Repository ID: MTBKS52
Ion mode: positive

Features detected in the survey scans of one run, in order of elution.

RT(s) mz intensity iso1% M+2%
854 223.994 6.9e1 - -
854 110.018 2.2e1 - -
855 302.979 6.6e1 - -
855 604.566 2.5e1 - -
855 622.602 2.4e1 - -
855 580.588 2.4e1 - -
855 466.448 3.2e1 - -
855 468.455 2.6e1 - -
855 484.273 2.3e1 - -
856 302.986 6.4e1 - -
856 608.598 2.8e1 - -
856 579.201 2.3e1 - -
857 506.255 7.8e1 - -
857 186.974 3.4e1 - -
857 291.609 2.5e1 - -
857 101.505 1.1e1 - -
858 182.971 7.9e1 - -
858 143.967 7.7e1 - -
858 578.210 4.6e1 - -
858 243.890 3.9e1 - -
858 487.377 3.0e1 - -
858 142.998 2.3e1 - -
858 100.010 2.2e1 - -
858 182.967 7.2e1 - -
858 270.102 4.8e1 - -
858 638.669 1.5e1 - -
858 509.484 1.1e1 - -
859 111.527 5.0e1 - -
859 110.021 2.7e1 - -
859 144.989 1.9e1 - -
859 224.987 1.4e1 - -
859 113.957 1.1e1 - -
860 115.967 3.2e1 - -
860 550.523 2.7e1 - -
861 156.988 1.4e1 - -
862 541.171 4.3e1 - -
862 492.460 4.3e1 - -
862 478.446 3.2e1 - -
862 632.600 2.2e1 - -
862 444.339 1.6e1 - -
862 656.637 1.0e1 - -
862 965.588 1.3e1 - -
862 183.966 1.3e1 - -
863 100.012 2.0e1 - -
863 987.526 1.4e1 - -
863 450.428 1.3e1 - -
863 111.521 5.8e1 - -
863 443.343 4.9e1 - -
863 562.524 2.4e1 - -
863 137.968 2.0e1 - -
863 637.654 1.5e1 - -
863 469.464 1.1e1 - -
864 223.995 6.9e1 - -
864 110.017 2.3e1 - -
864 141.986 6.7e1 - -
864 487.365 3.2e1 - -
864 100.960 1.7e1 - -
864 517.451 7.8e0 - -
865 112.519 4.8e1 - -
865 399.314 4.4e1 - -
865 113.018 4.4e1 - -
865 470.480 2.3e1 - -
865 551.513 1.6e1 - -
865 101.508 1.3e1 - -
865 650.642 2.3e1 - -
865 224.989 1.6e1 - -
866 508.501 3.5e1 - -
866 537.522 1.2e1 - -
866 573.534 1.1e1 - -
866 646.630 2.3e1 - -
866 178.999 1.9e1 - -
866 502.488 1.2e1 - -
867 480.455 3.3e1 - -
867 113.968 2.0e1 - -
867 611.635 1.4e1 - -
867 494.837 9.1e0 - -
867 184.992 9.3e1 - -
867 550.534 3.0e1 - -
867 115.964 2.5e1 - -
867 664.683 1.9e1 - -
867 497.481 1.7e1 - -
867 662.650 1.5e1 - -
868 138.980 2.3e1 - -
868 535.504 1.6e1 - -
868 528.440 9.9e0 - -
868 594.591 3.0e1 - -
868 443.326 2.1e1 - -
869 245.881 2.2e1 - -
869 526.515 2.2e1 - -
869 593.583 1.2e1 - -
869 673.656 1.1e1 - -
869 561.495 7.1e0 - -
869 143.964 6.7e1 - -
869 660.653 1.7e1 - -
869 661.679 1.3e1 - -
870 158.962 1.8e1 - -
870 646.620 2.3e1 - -
870 678.649 1.2e1 - -
870 653.685 8.1e0 - -
870 337.255 6.1e0 - -
871 604.598 2.9e1 - -
871 484.481 2.0e1 - -
871 621.605 1.6e1 - -
872 578.568 3.7e1 - -
872 101.070 3.2e1 - -
872 145.960 2.9e1 - -
872 715.203 8.3e0 - -
872 516.468 1.9e1 - -
872 616.603 1.9e1 - -
872 652.678 1.4e1 - -
873 538.532 3.3e1 50 -
873 115.968 2.7e1 - -
873 608.586 2.6e1 - -
873 114.077 1.4e1 - -
873 291.900 1.3e1 - -
873 563.579 1.1e1 - -
873 640.557 9.0e0 - -
873 496.499 3.6e1 - -
873 596.612 2.7e1 - -
873 504.452 2.3e1 - -
873 539.202 2.3e1 - -
873 101.009 1.3e1 - -
874 480.461 4.5e1 - -
874 111.523 6.7e1 - -
874 493.470 1.9e1 - -
874 454.493 1.3e1 - -
874 503.410 8.1e0 - -
875 636.643 2.8e1 - -
875 479.477 1.2e1 - -
875 195.994 9.1e0 - -
875 140.998 6.7e1 - -
875 100.016 2.1e1 - -
875 662.676 2.0e1 - -
876 621.622 1.8e1 - -
876 111.519 7.3e1 - -
876 284.920 2.6e1 - -
876 605.579 2.4e1 - -
876 558.520 2.3e1 - -
876 100.012 2.2e1 - -
877 184.995 8.4e1 - -
877 534.503 5.8e1 - -
877 141.957 2.8e1 - -
877 183.959 1.4e1 - -
877 496.488 4.0e1 - -
877 625.647 1.4e1 - -
877 661.647 1.2e1 - -
877 611.687 8.9e0 - -
878 566.580 4.8e1 - -
878 241.893 2.2e1 - -
878 140.959 1.1e1 - -
878 117.968 1.1e1 - -
878 101.075 3.3e1 - -
878 646.607 2.9e1 - -
879 140.996 5.5e1 - -
879 618.613 3.7e1 - -
879 113.970 1.6e1 - -
879 687.632 8.7e0 - -
879 113.015 3.7e1 - -
879 593.592 2.1e1 - -
880 243.890 6.0e1 - -
880 591.573 2.3e1 - -
880 117.962 1.5e1 - -
880 480.465 4.7e1 - -
880 468.457 3.8e1 - -
880 588.554 3.6e1 - -
880 112.518 3.4e1 - -
880 245.888 3.0e1 - -
880 676.655 2.1e1 - -
881 614.560 2.5e1 - -
881 612.563 2.0e1 - -
881 223.996 8.3e1 - -
881 145.962 2.7e1 - -
881 630.585 1.9e1 - -
881 101.508 1.3e1 - -
882 554.566 3.1e1 - -
882 584.559 3.0e1 - -
882 487.368 1.7e1 - -
882 708.713 1.2e1 - -
882 100.955 8.3e0 - -
882 548.528 4.4e1 - -
883 140.995 4.9e1 - -
883 560.527 4.3e1 - -
883 530.477 2.3e1 - -
883 696.680 8.2e0 - -
883 673.670 1.1e1 - -
883 483.511 1.0e1 - -
884 646.630 3.4e1 - -
884 113.965 1.8e1 - -
884 399.323 1.3e1 - -
884 710.664 1.2e1 - -
884 644.631 3.1e1 - -
884 638.651 3.0e1 - -
884 623.635 2.6e1 - -
885 536.523 5.8e1 - -
885 496.485 5.6e1 - -
885 144.988 2.4e1 - -
886 115.968 2.6e1 - -
886 612.660 2.1e1 - -
886 634.634 4.5e1 - -
886 684.658 1.5e1 - -
